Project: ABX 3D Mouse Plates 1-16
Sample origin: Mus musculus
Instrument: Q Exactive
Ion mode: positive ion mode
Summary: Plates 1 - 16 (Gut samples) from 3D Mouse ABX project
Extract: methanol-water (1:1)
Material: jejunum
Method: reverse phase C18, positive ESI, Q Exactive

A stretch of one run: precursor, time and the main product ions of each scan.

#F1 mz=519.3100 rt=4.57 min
质荷比,相对强度 %
70.0655,2.2
72.0808,1.9
129.1008,2.4
133.1021,2.4
148.0039,3.4
162.1122,2.4
196.0679,2.6
275.0354,2.1
447.2933,92.1
448.2967,8.6
519.3135,100.0

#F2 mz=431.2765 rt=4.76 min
质荷比,相对强度 %
430.2647,18.8
431.2768,100.0

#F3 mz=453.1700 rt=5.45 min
质荷比,相对强度 %
59.2532,3.7
59.6153,3.6
71.3539,4.8
91.3815,4.5
135.0808,5.0
453.1673,100.0

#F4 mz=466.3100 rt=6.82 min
质荷比,相对强度 %
65.9575,3.9
82.0831,2.7
104.1070,3.4
114.1372,3.0
123.0259,3.0
184.0734,12.4
194.0734,3.3
194.1273,5.0
294.3159,4.9
317.2454,91.8
318.2481,4.5
466.3057,100.0

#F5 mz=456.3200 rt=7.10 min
质荷比,相对强度 %
52.9703,1.4
63.9108,1.4
115.0366,2.6
321.2762,50.2
456.3215,100.0

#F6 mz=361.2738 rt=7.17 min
质荷比,相对强度 %
55.0548,13.4
57.0340,31.1
57.0705,11.2
67.0546,75.3
69.0702,46.0
79.0544,44.4
81.0699,73.2
91.0542,49.4
93.0700,53.0
95.0857,65.4
105.0699,93.7
107.0856,42.7
109.1011,13.8
112.0281,15.2
117.0703,33.4
119.0855,57.4
121.1013,35.5
129.0549,72.2
131.0014,11.6
131.0856,41.8
133.1014,36.2
145.1013,25.9
147.1170,11.6
149.0116,16.9
157.1017,14.4
161.1331,24.4
171.1167,10.9
185.1317,12.2
203.1792,31.2
230.1343,12.1
245.2263,15.0
269.2270,55.3
287.2368,13.2
319.1944,56.0
337.2057,29.0
361.2765,100.0

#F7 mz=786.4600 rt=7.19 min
质荷比,相对强度 %
86.0967,13.8
120.0811,3.9
184.0735,100.0
319.1949,21.5
335.1680,19.7
359.1675,32.4
372.1708,4.1
393.2292,5.4

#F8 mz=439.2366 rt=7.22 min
质荷比,相对强度 %
56.9653,2.5
319.1944,100.0
320.1979,8.2
337.2049,80.2
338.2083,6.1
360.2227,3.2
393.2315,12.4

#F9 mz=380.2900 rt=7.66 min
质荷比,相对强度 %
53.9319,10.4
60.9542,10.9
77.0674,12.9
81.0699,24.7
95.0860,16.5
119.0865,17.5
133.1011,15.9
245.2249,16.7
287.2363,25.5
380.2846,100.0

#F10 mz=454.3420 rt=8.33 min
质荷比,相对强度 %
114.9225,2.0
115.1569,2.1
172.0501,16.0
213.0880,3.5
256.9768,2.3
305.2812,12.4
354.7352,2.6
454.3425,100.0

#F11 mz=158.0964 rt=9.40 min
质荷比,相对强度 %
58.0655,2.4
90.9766,10.3
102.0914,2.2
117.9596,0.6
158.0966,100.0

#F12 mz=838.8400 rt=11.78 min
质荷比,相对强度 %
90.9767,43.0
158.9643,53.1
226.9518,100.0
227.9551,1.2
294.9386,3.1
362.9266,17.5
430.9138,8.8

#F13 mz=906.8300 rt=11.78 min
质荷比,相对强度 %
90.9767,45.8
158.9643,53.9
226.9518,100.0
294.9391,3.6
362.8852,1.1
362.9272,17.5
430.9149,11.6

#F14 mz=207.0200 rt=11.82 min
质荷比,相对强度 %
84.9458,1.4
113.9638,2.5
115.9642,100.0
116.9719,5.9
133.9747,28.8
138.9802,1.5
142.9750,1.3
156.9908,3.3
165.1137,1.4
165.9910,7.0
184.0017,10.3
